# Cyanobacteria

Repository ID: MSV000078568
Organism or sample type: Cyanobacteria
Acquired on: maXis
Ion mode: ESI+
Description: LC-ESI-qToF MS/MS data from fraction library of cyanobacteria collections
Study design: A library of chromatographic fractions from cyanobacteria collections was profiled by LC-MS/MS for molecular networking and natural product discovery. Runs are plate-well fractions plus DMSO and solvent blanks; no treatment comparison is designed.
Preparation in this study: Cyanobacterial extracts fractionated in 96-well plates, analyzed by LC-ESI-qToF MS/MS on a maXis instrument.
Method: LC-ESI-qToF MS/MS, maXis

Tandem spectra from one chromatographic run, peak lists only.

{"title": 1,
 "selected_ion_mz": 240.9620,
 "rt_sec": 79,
 "peaks": {"162.9751": 100, "180.9838": 27, "163.9772": 19, "147.9578": 17, "203.0716": 9, "181.9815": 9, "182.0701": 9, "225.0159": 9, "137.0999": 8, "143.9779": 8, "204.0030": 8, "236.9676": 8, "163.1236": 8, "215.0341": 8, "192.9360": 8, "164.8825": 8, "141.0930": 7, "239.1296": 7, "202.9241": 7, "210.0343": 7, "239.0896": 7, "205.0329": 6, "171.0503": 6, "182.9850": 6, "164.9671": 6}}

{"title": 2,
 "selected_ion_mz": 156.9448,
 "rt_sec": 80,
 "peaks": {"107.0003": 100, "97.9951": 88, "116.0061": 87, "146.0076": 57, "116.9762": 35, "137.0030": 33, "115.9635": 27, "124.9744": 27, "117.0030": 27, "125.0116": 17, "107.9992": 16, "108.9983": 14, "113.9639": 14, "143.9829": 14, "138.0009": 13, "121.0033": 9, "129.0458": 9, "108.9609": 9, "124.0238": 9, "95.0862": 8, "133.0286": 8, "106.9665": 8, "148.0038": 8, "117.9984": 8, "122.0324": 8, "128.0325": 8, "133.9794": 8, "114.9865": 7, "155.0154": 7, "142.9860": 7, "131.0228": 7, "131.0387": 7, "147.0044": 7}}

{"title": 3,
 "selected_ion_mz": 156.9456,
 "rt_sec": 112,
 "peaks": {"107.0016": 100, "116.0059": 68, "97.9957": 58, "146.0072": 39, "137.0033": 31, "116.9779": 21, "115.9688": 21, "124.9751": 20, "134.9820": 17, "113.9641": 15, "133.9788": 15, "124.0252": 15, "141.9574": 13, "109.0067": 13, "97.9595": 10, "145.9744": 10, "117.0033": 9, "107.9927": 9, "99.0475": 8, "109.0691": 8, "140.0570": 8, "106.9653": 8, "111.0885": 8, "136.9355": 8, "125.0118": 8, "110.0086": 8, "117.9358": 8, "110.9459": 7, "135.9719": 7, "142.9695": 7, "114.9951": 7, "152.9507": 7, "124.9345": 7, "137.0951": 7, "147.9991": 7, "147.0093": 7}}

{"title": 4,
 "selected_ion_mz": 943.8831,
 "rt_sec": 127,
 "peaks": {"785.1807": 100, "900.2337": 86, "744.2158": 76, "803.8525": 76, "435.6638": 74, "804.2476": 71, "424.4692": 69, "552.8674": 69, "626.2308": 69, "712.8471": 69, "778.0743": 69, "751.6463": 66, "757.3708": 66, "798.7139": 66, "790.1693": 64, "263.1241": 62, "414.2748": 62, "804.1234": 62, "869.0997": 62, "697.7709": 60, "810.6502": 60, "872.0154": 52}}

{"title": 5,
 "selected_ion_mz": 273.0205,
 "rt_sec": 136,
 "peaks": {"195.0999": 100, "194.9901": 85, "193.0837": 79, "182.9683": 76, "216.9443": 75, "197.0245": 72, "233.9256": 71, "158.9594": 61, "215.0244": 61, "167.9587": 58, "257.9513": 58, "221.9214": 56, "168.9326": 55, "209.9622": 55, "222.0430": 55, "125.9510": 54, "155.0725": 54, "252.9281": 54, "271.1195": 54, "207.9223": 53, "239.0527": 53, "191.9337": 52, "218.9514": 52, "165.9398": 51, "202.9808": 49, "214.9085": 49, "234.9496": 49, "235.8964": 49, "270.2687": 49, "128.9539": 47, "164.9004": 46, "252.2037": 46, "252.9598": 46, "173.1393": 45, "217.1936": 45, "238.9665": 45}}

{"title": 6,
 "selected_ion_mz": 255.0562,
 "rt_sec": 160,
 "peaks": {"178.9475": 100, "179.9606": 54, "234.9458": 46, "207.1752": 34, "195.9150": 33, "137.0954": 31, "253.1066": 30, "214.9176": 27, "236.9410": 26, "154.9958": 24, "221.1188": 24, "189.1303": 24, "176.0517": 23, "132.9632": 22, "178.1037": 21, "184.0420": 19, "71.9136": 19, "95.0145": 19, "236.1413": 19, "133.9141": 19, "134.0569": 19, "145.0400": 19, "223.9932": 19, "86.0366": 18, "165.8476": 18, "175.0383": 18, "131.0721": 18, "172.9954": 18, "212.9767": 18, "123.1177": 18, "140.8474": 18, "195.0599": 18, "230.0785": 18, "233.2109": 18, "148.1227": 17, "165.1608": 17}}

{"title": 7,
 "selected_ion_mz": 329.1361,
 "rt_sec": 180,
 "peaks": {"327.1579": 100, "131.0842": 82, "290.0791": 61, "232.0446": 55, "313.1777": 55, "165.0817": 54, "182.1022": 51, "208.0971": 50, "132.0522": 49, "159.0787": 49, "159.1264": 49, "272.1335": 49, "275.1958": 49, "136.9739": 48, "276.2435": 48, "189.1200": 47, "294.9404": 47, "312.2484": 47, "140.0756": 46, "292.1550": 46, "167.0774": 45, "222.1703": 45, "199.0859": 44, "223.1236": 44, "267.2043": 44, "272.2812": 44, "157.1052": 43, "229.0104": 43, "309.1014": 43, "204.9506": 42, "276.1343": 42, "288.1248": 42, "97.0684": 41, "172.0225": 41, "251.1645": 41, "293.1416": 41}}

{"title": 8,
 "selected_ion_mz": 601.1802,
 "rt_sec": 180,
 "peaks": {"313.1788": 100, "385.1418": 80, "155.0749": 70, "599.2361": 51, "309.1266": 51, "213.0730": 50, "314.1783": 47, "270.1523": 41, "217.1028": 37, "333.1430": 36, "147.0945": 34, "458.0970": 34, "310.1592": 34, "386.1485": 34, "452.1986": 33, "387.3589": 32, "479.0445": 32, "404.3715": 30, "506.2793": 30, "403.1236": 30, "470.8935": 30, "270.0557": 29, "599.2668": 29, "306.1897": 29, "387.1631": 29, "474.1212": 29, "169.0442": 28, "240.0968": 28, "164.9845": 28, "205.0190": 27, "251.1371": 26, "307.0053": 26, "369.1729": 26, "423.5175": 26, "475.0405": 26, "591.8230": 26}}

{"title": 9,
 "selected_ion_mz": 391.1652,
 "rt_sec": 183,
 "peaks": {"389.1976": 100, "388.2022": 50, "311.1379": 49, "313.1783": 48, "101.0028": 20, "279.1134": 19, "314.1818": 16, "309.1753": 14, "233.1120": 14, "165.0922": 13, "129.0707": 12, "229.0558": 12, "376.2130": 12, "267.1884": 11, "301.1805": 11, "317.2130": 11, "207.0975": 11, "283.1488": 11, "292.1582": 11, "81.1148": 10, "334.6516": 10, "345.1081": 10, "171.0620": 9, "178.9999": 9, "197.1262": 9, "198.0820": 9, "251.0007": 9, "277.1126": 9, "301.0742": 9, "332.1366": 9, "359.1853": 9, "150.0986": 9, "131.0866": 9, "280.1148": 9, "264.1388": 9, "315.1978": 9}}

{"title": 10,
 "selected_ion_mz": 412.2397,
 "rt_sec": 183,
 "peaks": {"223.1261": 100, "345.1906": 97, "409.2112": 92, "410.1769": 90, "397.1414": 85, "131.0820": 82, "207.0936": 82, "100.0742": 81, "314.1814": 80, "168.0877": 78, "325.1220": 74, "371.1532": 73, "373.1804": 73, "231.0605": 72, "313.1922": 72, "160.0695": 70, "291.1653": 70, "263.1272": 69, "267.1006": 69, "295.0775": 68, "103.0556": 66, "121.0975": 66, "245.1103": 66, "274.1591": 66, "295.1459": 66, "313.1429": 66, "323.1474": 66, "366.6527": 66, "410.2129": 66, "189.1312": 65, "309.1368": 65, "193.1213": 63, "280.1581": 63, "292.1409": 63, "323.0616": 63, "266.1450": 62}}

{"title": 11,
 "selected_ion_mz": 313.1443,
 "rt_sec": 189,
 "peaks": {"311.1530": 100, "311.2572": 77, "255.1416": 66, "151.1122": 56, "252.1548": 53, "270.1620": 47, "154.0430": 39, "182.0620": 37, "219.0366": 37, "269.0721": 37, "199.0748": 35, "136.0576": 35, "189.0216": 35, "235.1283": 35, "266.7849": 35, "117.0726": 34, "196.0895": 34, "214.0980": 33, "227.0117": 33, "263.8928": 33, "131.0865": 32, "135.0819": 32, "165.1253": 32, "204.0711": 32, "269.1736": 32, "125.0990": 31, "162.9964": 31, "169.0748": 31, "169.0929": 31, "170.0208": 31, "147.0801": 30, "163.1158": 30, "192.9411": 30, "245.1537": 30, "269.2354": 30, "311.0987": 30}}

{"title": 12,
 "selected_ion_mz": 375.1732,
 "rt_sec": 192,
 "peaks": {"373.1953": 100, "309.1622": 48, "109.0647": 45, "109.1042": 45, "223.1235": 42, "115.0611": 40, "285.1235": 35, "289.1804": 35, "373.1604": 34, "297.0782": 33, "357.2112": 32, "121.1022": 29, "295.2140": 29, "340.2143": 29, "234.0685": 28, "170.1012": 28, "219.1397": 28, "206.1235": 27, "289.1172": 27, "331.6721": 27, "219.0955": 26, "368.6645": 26, "263.1265": 26, "316.2286": 26, "203.1066": 25, "243.9770": 25, "265.1635": 25, "272.1335": 25, "273.1808": 25, "139.0410": 25, "179.1142": 25, "299.1154": 25, "167.1068": 24, "183.0786": 24, "289.2086": 24, "294.9200": 24}}

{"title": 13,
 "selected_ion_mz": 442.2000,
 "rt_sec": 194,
 "peaks": {"223.1248": 100, "330.1973": 88, "224.1228": 74, "79.0981": 46, "342.2682": 41, "268.2076": 40, "343.3074": 40, "440.2263": 38, "196.1174": 37, "211.0682": 37, "248.1391": 37, "397.1921": 37, "216.1475": 36, "162.0958": 34, "440.1116": 34, "124.9900": 33, "261.1322": 33, "267.0744": 33, "289.1749": 33, "231.1209": 33, "308.1785": 33, "359.6889": 33, "155.0278": 32, "194.0933": 32, "233.8159": 32, "321.2251": 32, "351.1408": 32, "377.1748": 32, "221.1102": 31, "271.1134": 31, "386.2122": 31, "203.1339": 31, "291.1584": 31, "58.9213": 30, "212.9230": 30, "283.1276": 30}}

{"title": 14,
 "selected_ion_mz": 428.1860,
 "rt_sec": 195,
 "peaks": {"223.1237": 100, "330.1978": 87, "224.1221": 52, "425.2344": 48, "426.2257": 26, "250.1822": 25, "222.1289": 24, "425.1911": 23, "331.2059": 22, "148.0779": 20, "361.2345": 20, "362.9840": 18, "165.0912": 18, "226.9488": 17, "331.1664": 17, "142.1043": 16, "161.0607": 16, "357.1829": 16, "406.0105": 16, "118.0762": 16, "215.9368": 16, "319.2197": 16, "281.1717": 15, "178.0634": 15, "275.0540": 15, "294.2641": 15, "384.6959": 15, "387.7000": 15, "407.1423": 15, "177.9388": 14, "184.0063": 14, "268.0186": 14, "106.0644": 14, "251.2403": 14, "369.1540": 14, "159.1039": 14}}

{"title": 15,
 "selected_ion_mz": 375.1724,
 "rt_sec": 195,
 "peaks": {"373.1957": 100, "133.1014": 35, "314.2179": 23, "324.1463": 23, "223.1208": 22, "272.1271": 22, "221.1214": 21, "298.1523": 21, "142.0853": 20, "218.1479": 20, "207.0763": 20, "299.0898": 20, "337.2380": 20, "298.0870": 19, "331.1613": 19, "157.1070": 18, "228.1468": 18, "259.1104": 18, "273.2134": 18, "283.1075": 18, "290.0894": 18, "373.2307": 18, "199.9380": 18, "218.9129": 18, "297.0748": 18, "309.0631": 18, "328.1617": 18, "167.1135": 17, "183.0328": 17, "214.1009": 17, "244.0673": 17, "355.0831": 17, "165.0895": 17, "171.1179": 16, "198.9457": 16, "207.1364": 16}}

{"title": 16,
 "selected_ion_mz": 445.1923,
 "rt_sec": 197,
 "peaks": {"442.2490": 100, "443.2515": 92, "223.1235": 90, "329.1566": 47, "377.2339": 31, "325.1830": 26, "109.0898": 25, "361.2877": 23, "344.6661": 23, "133.1067": 22, "328.1979": 22, "155.0898": 22, "207.0764": 22, "199.0806": 21, "376.6687": 21, "140.1488": 21, "190.9670": 21, "405.1368": 21, "319.0722": 21, "330.1980": 21, "186.8633": 20, "242.1308": 20, "46.9028": 20, "250.1816": 20, "412.2593": 20, "95.0474": 19, "139.1139": 19, "199.0497": 19, "393.1672": 19, "199.1171": 19, "367.0004": 19, "408.1834": 19, "108.0820": 19, "393.7318": 19, "146.9451": 18, "155.1072": 18}}

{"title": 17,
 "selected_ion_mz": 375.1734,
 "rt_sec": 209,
 "peaks": {"195.0013": 100, "299.1398": 100, "341.2137": 100, "167.1188": 94, "303.2402": 90, "144.0615": 87, "161.0785": 87, "355.7288": 87, "82.9192": 85, "279.3358": 85, "107.0545": 82, "227.1469": 82, "264.9514": 82, "329.1542": 82, "334.1057": 82, "305.1392": 81, "224.8070": 79, "275.1165": 79, "113.0566": 77, "349.1643": 76, "349.3021": 76, "120.0833": 74, "244.0892": 74, "292.1920": 74, "372.2662": 73, "241.1284": 71, "286.1401": 71, "243.0827": 69, "219.0280": 68, "219.1046": 68, "277.2273": 68, "215.1421": 66, "224.1420": 66, "318.1255": 66, "325.1328": 66, "347.1057": 66}}

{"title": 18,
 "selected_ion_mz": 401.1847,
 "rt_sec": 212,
 "peaks": {"399.2134": 100, "262.0982": 45, "303.1536": 44, "321.1761": 44, "327.1951": 44, "226.1401": 43, "109.0690": 39, "341.8561": 38, "258.8600": 37, "329.1579": 37, "387.1362": 36, "270.8875": 35, "329.1037": 35, "170.1378": 35, "224.7802": 35, "385.2433": 35, "109.0295": 34, "276.1546": 34, "317.2067": 34, "327.0163": 34, "335.1053": 34, "357.1155": 34, "203.1425": 33, "247.1964": 33, "322.6503": 33, "399.3087": 33, "322.1678": 32, "105.0694": 32, "108.0507": 31, "255.1903": 31, "297.1739": 31, "187.0865": 30, "219.1606": 30, "233.0861": 30, "272.2685": 30, "320.1845": 30}}

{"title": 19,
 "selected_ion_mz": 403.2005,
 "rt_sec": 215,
 "peaks": {"401.2313": 100, "403.1984": 36, "121.1020": 29, "351.2121": 19, "323.2050": 18, "181.1207": 16, "400.2107": 16, "333.1534": 16, "360.2219": 16, "401.6790": 16, "155.1148": 15, "305.1776": 15, "306.1555": 15, "280.0417": 15, "331.1472": 14, "346.1795": 14, "296.1113": 14, "315.3555": 14, "318.2016": 14, "379.1726": 14, "382.1902": 14, "143.0957": 14, "305.9779": 14, "325.9088": 14, "113.0694": 14, "153.0886": 14, "317.1771": 14, "224.9057": 13, "179.9600": 13, "250.1062": 13, "266.1550": 13, "180.0855": 13, "267.1756": 13, "209.1124": 13, "366.7262": 13, "144.0473": 12}}

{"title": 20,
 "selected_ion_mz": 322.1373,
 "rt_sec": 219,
 "peaks": {"320.1856": 100, "277.2173": 71, "305.2122": 57, "320.2451": 57, "230.0148": 40, "269.2029": 39, "304.2357": 39, "261.8469": 38, "291.1474": 38, "276.2351": 36, "203.1141": 34, "123.0438": 33, "162.9711": 33, "207.1022": 33, "239.1327": 33, "278.1162": 33, "135.1236": 32, "232.1025": 32, "240.9151": 32, "303.2283": 32, "293.1318": 32, "296.0528": 32, "107.0659": 31, "226.8170": 31, "242.9337": 31, "255.1806": 31, "160.1149": 31, "202.0432": 31, "238.0873": 30, "241.0171": 30, "279.2398": 30, "283.1914": 30, "141.1284": 29, "241.1393": 29, "277.1345": 29, "311.6617": 29}}

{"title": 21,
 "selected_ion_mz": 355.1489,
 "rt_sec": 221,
 "peaks": {"268.0091": 100, "249.1501": 99, "353.2015": 91, "295.1740": 89, "303.1909": 89, "339.2043": 84, "318.8977": 77, "222.8744": 76, "137.0947": 75, "164.9669": 75, "159.0790": 71, "163.0932": 71, "135.0497": 70, "181.1262": 70, "313.1762": 68, "276.9624": 67, "288.2079": 67, "258.9659": 66, "275.0520": 66, "317.1360": 66, "314.2183": 65, "249.1846": 63, "274.9190": 63, "283.1112": 63, "295.9057": 63, "307.2082": 63, "311.1842": 63, "336.9717": 63, "129.0527": 62, "337.1792": 62, "269.8926": 61, "274.1860": 61, "335.2170": 61, "166.0835": 59, "167.1074": 59, "272.0979": 59}}

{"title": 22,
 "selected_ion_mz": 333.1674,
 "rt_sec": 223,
 "peaks": {"331.1874": 100, "109.0629": 60, "212.0818": 41, "149.0966": 40, "169.7953": 40, "313.1607": 40, "152.0928": 39, "267.0878": 39, "147.0780": 38, "135.1238": 37, "144.0640": 36, "273.1707": 36, "315.1541": 36, "185.1349": 33, "316.2964": 33, "324.2005": 33, "157.1029": 32, "207.1568": 32, "304.1631": 32, "107.0867": 31, "101.0044": 31, "139.0107": 31, "151.0978": 31, "289.1888": 31, "257.9745": 30, "317.2104": 30, "139.0741": 29, "154.0234": 28, "173.0949": 28, "287.1749": 28, "125.0925": 28, "138.9755": 28, "166.0040": 28, "255.1771": 28, "279.2395": 28, "163.0551": 27}}

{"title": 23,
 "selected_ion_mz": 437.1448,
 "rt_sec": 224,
 "peaks": {"193.0550": 100, "347.1133": 92, "319.1490": 89, "414.8958": 86, "339.2702": 84, "275.2161": 83, "289.1413": 83, "377.6740": 83, "320.8831": 81, "180.9895": 76, "319.1134": 76, "419.3136": 76, "295.1085": 75, "311.2032": 75, "355.1810": 75, "435.3397": 75, "289.2090": 73, "332.1368": 73, "381.6844": 73, "177.0453": 71, "367.1455": 71, "331.1581": 70, "364.9710": 70, "385.1923": 70, "399.3406": 70, "401.2243": 70, "434.2885": 70, "223.1479": 68, "294.1382": 68, "166.8591": 67, "237.1240": 67, "238.1335": 67, "212.1311": 65, "294.8828": 65, "297.1465": 65, "434.2477": 63}}

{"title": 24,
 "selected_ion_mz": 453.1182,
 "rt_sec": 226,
 "peaks": {"295.1971": 100, "313.1286": 90, "451.2809": 87, "392.1730": 82, "221.1628": 75, "275.8535": 75, "293.1862": 72, "427.9698": 71, "253.1377": 68, "379.1876": 67, "322.1997": 66, "77.8883": 63, "324.8677": 61, "359.1531": 61, "241.1993": 57, "261.1129": 56, "299.0501": 54, "177.0901": 53, "208.1317": 53, "169.1059": 51, "216.8416": 51, "453.1212": 51, "146.0584": 49, "217.1553": 49, "307.0683": 49, "227.1078": 48, "273.3170": 48, "330.1985": 47, "136.9783": 46, "207.0763": 46, "390.9875": 46, "408.1792": 46, "416.2049": 46, "331.8463": 44}}

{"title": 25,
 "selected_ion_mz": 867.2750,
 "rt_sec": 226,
 "peaks": {"453.1681": 100, "454.1689": 39, "437.1929": 22, "455.1695": 9, "456.1759": 6, "191.0494": 6, "785.1573": 5, "429.2184": 5, "662.2385": 5, "768.4754": 5, "214.9435": 5, "235.1362": 5, "247.0335": 5, "197.1389": 5, "293.1453": 5, "449.1982": 5, "793.9608": 5, "801.7646": 5, "286.1668": 5, "492.7073": 5, "642.6442": 5, "513.3582": 4, "756.7344": 4, "160.8082": 4, "452.6943": 4, "588.1828": 4, "226.9548": 4, "578.1176": 4, "281.1784": 4, "387.9588": 4, "420.0308": 4, "453.1094": 4, "123.0459": 4, "395.1825": 4}}

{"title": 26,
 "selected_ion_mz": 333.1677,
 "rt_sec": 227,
 "peaks": {"214.9142": 100, "331.1902": 93, "257.1237": 68, "157.1066": 67, "267.1198": 62, "116.0625": 61, "123.0172": 61, "211.1520": 60, "233.0646": 60, "156.0604": 58, "193.0990": 58, "205.0988": 57, "212.1597": 55, "258.2804": 55, "262.1173": 55, "309.6652": 54, "235.0592": 52, "144.0542": 51, "275.9823": 51, "331.1531": 50, "161.0960": 49, "306.1410": 49, "251.0667": 48, "214.1271": 46, "218.9776": 46, "245.1817": 46, "171.0814": 45, "200.1209": 45, "295.1661": 45, "128.0595": 44, "313.1919": 44, "232.0841": 43, "315.1783": 42}}

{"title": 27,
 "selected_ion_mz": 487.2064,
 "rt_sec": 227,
 "peaks": {"248.1185": 100, "355.1923": 40, "249.1219": 37, "223.1264": 33, "116.0506": 28, "265.1470": 19, "175.1195": 17, "144.0805": 16, "170.0935": 16, "332.2197": 16, "409.4106": 15, "108.0816": 15, "434.1562": 15, "135.0796": 15, "374.1577": 14, "223.1564": 14, "338.1817": 14, "347.2797": 13, "383.1162": 13, "431.9985": 13, "440.9554": 13, "146.0824": 13, "378.0952": 13, "305.0067": 12, "315.0157": 12, "364.1343": 12, "485.2817": 12, "316.8519": 12, "358.2105": 12, "439.0890": 12, "485.2262": 12, "235.1294": 12, "262.0883": 12, "339.6694": 12, "356.1938": 12, "359.1077": 12}}

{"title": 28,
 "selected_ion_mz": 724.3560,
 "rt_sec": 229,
 "peaks": {"437.1945": 100, "438.1966": 48, "439.1945": 13, "406.1670": 6, "143.1860": 5, "396.2159": 5, "46.0196": 5, "149.0931": 5, "310.2401": 5, "314.2109": 5, "374.2696": 5, "489.1527": 5, "169.1629": 4, "571.1561": 4, "313.2132": 4, "722.2410": 4, "722.4550": 4, "216.1475": 4, "444.2051": 4, "639.7361": 4, "273.0539": 4, "319.0100": 4, "385.9033": 4}}

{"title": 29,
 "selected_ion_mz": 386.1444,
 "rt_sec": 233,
 "peaks": {"223.1269": 100, "106.0685": 65, "136.0748": 47, "225.1264": 43, "109.1050": 32, "253.1210": 31, "383.2637": 31, "366.7295": 30, "266.1156": 30, "341.6791": 29, "142.0734": 28, "303.0459": 28, "244.1512": 27, "309.9224": 27, "352.0850": 27, "287.0834": 27, "319.6608": 27, "201.0907": 26, "315.2243": 26, "218.1096": 25, "245.1007": 25, "308.9686": 25, "312.1240": 25, "265.0840": 24, "363.2917": 24, "308.1574": 24, "321.0788": 24, "321.2786": 24, "335.1905": 24, "97.0665": 23, "182.0593": 23, "249.9214": 23, "347.0239": 23, "372.7307": 23, "214.1825": 23, "224.9501": 23}}

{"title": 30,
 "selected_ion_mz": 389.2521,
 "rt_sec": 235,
 "peaks": {"387.1914": 100, "386.1862": 69, "223.1251": 36, "149.0219": 36, "383.1437": 35, "311.1434": 25, "229.0889": 24, "227.0958": 22, "131.0895": 21, "208.1088": 20, "275.1003": 20, "351.1893": 20, "250.0964": 19, "252.0614": 19, "312.1643": 19, "276.0519": 19, "341.4034": 19, "225.1652": 18, "146.8992": 18, "344.8656": 18, "369.2114": 18, "222.0637": 18, "341.2673": 18, "270.1508": 17, "349.3639": 17, "175.1223": 17, "231.8932": 17, "245.1444": 17, "346.1754": 17, "366.1275": 17, "215.1449": 16, "262.0272": 16, "277.0880": 16, "321.4000": 16, "336.8873": 16, "353.1504": 16}}

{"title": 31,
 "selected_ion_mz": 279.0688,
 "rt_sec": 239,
 "peaks": {"277.1782": 100, "213.9175": 20, "201.1099": 19, "261.2191": 14, "218.9365": 14, "208.0944": 14, "180.9461": 13, "198.1043": 12, "123.1201": 12, "148.9837": 12, "230.9394": 12, "246.1427": 12, "258.1366": 12, "155.0947": 11, "198.0707": 11, "223.1179": 11, "133.0515": 11, "201.0880": 11, "217.0908": 11, "233.9224": 11, "236.9920": 11, "237.7617": 11, "149.1344": 10, "119.9481": 10, "207.0248": 10, "252.9162": 10, "175.0406": 10, "198.9634": 10, "259.1418": 10, "261.9608": 10, "192.0605": 9, "188.9833": 9, "236.9444": 9, "201.0033": 9, "235.9941": 9}}

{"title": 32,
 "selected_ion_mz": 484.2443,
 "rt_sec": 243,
 "peaks": {"248.1192": 100, "355.1925": 45, "223.1237": 23, "116.0504": 21, "265.1429": 21, "356.1947": 14, "249.1238": 14, "391.2197": 10, "295.2004": 10, "261.1129": 9, "131.0623": 9, "96.0943": 9, "214.1971": 9, "484.2454": 9, "320.2269": 8, "350.8834": 8, "142.0260": 8, "266.1546": 8, "459.1331": 8, "134.9755": 8, "224.1240": 8, "387.1594": 8, "447.0665": 8, "133.0790": 7, "193.1765": 7, "338.1671": 7, "428.8499": 7, "133.0147": 7, "233.0950": 7, "251.1804": 7, "330.2063": 7, "344.8766": 7, "466.1888": 7, "386.3921": 7, "65.0356": 7, "118.0654": 7}}

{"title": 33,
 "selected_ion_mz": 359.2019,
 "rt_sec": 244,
 "peaks": {"279.1004": 100, "280.1024": 13, "357.2054": 12}}

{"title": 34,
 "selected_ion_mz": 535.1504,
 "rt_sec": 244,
 "peaks": {"279.0998": 100, "280.1000": 42, "281.1048": 11, "399.7099": 11, "275.0472": 11, "367.8966": 10, "283.0839": 10, "202.1703": 9, "476.3343": 9, "278.1756": 9, "255.1072": 9, "289.1205": 9, "454.6697": 9, "397.8934": 8, "437.1848": 8, "445.1324": 8, "215.9864": 8, "296.9779": 8, "408.2554": 8, "425.5229": 8, "497.5746": 8, "278.8799": 7, "297.1117": 7, "395.1980": 7, "258.3028": 7, "286.1633": 7, "444.2761": 7, "508.8983": 7, "278.2110": 7, "401.9057": 7, "532.3328": 7, "253.1368": 7, "193.0713": 7, "203.0118": 7, "461.2978": 7, "437.1390": 6}}

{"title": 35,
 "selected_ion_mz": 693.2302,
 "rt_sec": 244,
 "peaks": {"437.1942": 100, "438.1972": 32, "439.1984": 10, "441.2959": 5}}

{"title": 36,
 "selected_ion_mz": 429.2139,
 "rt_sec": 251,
 "peaks": {"427.2407": 100, "226.9524": 71, "411.2940": 51, "408.8725": 49, "419.6763": 44, "375.8759": 44, "319.1666": 43, "352.8776": 43, "308.1961": 42, "123.9796": 41, "351.1149": 41, "140.9961": 40, "207.1063": 39, "291.1586": 39, "386.3768": 39, "144.9924": 39, "281.0884": 39, "370.1684": 37, "142.0783": 36, "282.9068": 36, "349.1260": 36, "361.9994": 36, "409.8703": 36, "410.0839": 36, "299.1019": 36, "300.8843": 36, "379.2654": 36, "225.9306": 34, "393.8780": 34, "410.8582": 33, "237.1423": 32, "324.0785": 32, "350.6787": 32, "383.0076": 32, "395.1748": 32, "278.1362": 31}}

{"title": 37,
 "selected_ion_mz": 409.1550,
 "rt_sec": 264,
 "peaks": {"407.2501": 100, "407.2019": 90, "406.2667": 78, "165.0436": 76, "237.1485": 72, "407.1623": 72, "337.2181": 71, "244.9171": 67, "333.1859": 66, "181.1314": 65, "332.9008": 65, "230.1356": 62, "392.6899": 62, "347.1948": 61, "290.9350": 60, "262.0950": 59, "380.3516": 59, "235.1289": 57, "257.1144": 57, "301.1744": 57, "329.0098": 57, "371.1950": 57, "388.8910": 57, "407.2807": 57, "383.2414": 56, "221.0831": 55, "246.1326": 55, "330.9261": 55, "346.8388": 54, "403.2162": 54, "193.1158": 52, "224.1539": 52, "310.9419": 52, "331.2304": 52, "343.1565": 52, "350.8912": 52}}

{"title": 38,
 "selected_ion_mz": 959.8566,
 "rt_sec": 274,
 "peaks": {"542.5445": 100, "258.1625": 85, "910.6852": 85, "742.3109": 82, "866.7480": 82, "914.2266": 82, "534.3186": 80, "844.6516": 80, "882.0157": 80, "241.1100": 78, "304.1735": 78, "648.7043": 78, "800.7908": 78, "863.1595": 78, "726.6938": 77, "885.8091": 77, "168.0929": 75, "433.1165": 75, "444.0168": 75, "855.8767": 75, "896.7908": 75, "334.2332": 73, "903.6110": 73, "422.2166": 72, "794.3599": 72, "882.9619": 72, "910.1326": 70, "714.3943": 68, "855.2363": 68, "107.9660": 67, "792.6386": 67, "829.1504": 67, "865.6349": 67, "868.7534": 67, "883.9558": 67, "884.9681": 67}}

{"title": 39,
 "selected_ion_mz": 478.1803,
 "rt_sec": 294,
 "peaks": {"235.1294": 100, "320.3835": 96, "362.2338": 90, "422.9729": 87, "249.2062": 81, "430.0020": 79, "304.1729": 76, "365.9102": 76, "388.9040": 76, "441.3232": 76, "373.2226": 73, "403.0238": 73, "474.8107": 73, "407.0257": 71, "476.2951": 70, "139.1539": 69, "183.0678": 67, "390.3342": 67, "177.1695": 66, "475.2707": 66, "476.3380": 66, "231.1420": 64, "288.1230": 64, "310.7169": 64, "423.7429": 64, "359.1831": 63, "403.3435": 63, "442.3776": 63, "246.1488": 60, "332.9493": 60, "203.0600": 59, "204.1222": 59, "360.8713": 59, "388.7353": 57, "408.2795": 57, "205.0903": 56}}

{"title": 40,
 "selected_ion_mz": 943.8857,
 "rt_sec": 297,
 "peaks": {"941.4752": 100, "599.2064": 98, "877.6630": 83, "869.8436": 80, "681.1705": 79, "781.1909": 77, "875.8678": 77, "813.4054": 74, "243.0731": 73, "840.1498": 71, "885.5826": 71, "633.3328": 70, "167.1083": 68, "378.6528": 68, "751.7595": 68, "834.2063": 68, "208.1000": 67, "765.8674": 67, "853.2162": 67, "879.5215": 67, "693.1190": 65, "799.6915": 65, "824.6102": 65, "263.1269": 64, "694.6605": 64, "826.2972": 64, "860.2192": 64, "878.7602": 64, "707.3729": 62, "773.7648": 62, "787.6297": 62, "140.0568": 61, "174.0307": 59, "548.3033": 59, "791.1754": 59, "792.9736": 59}}
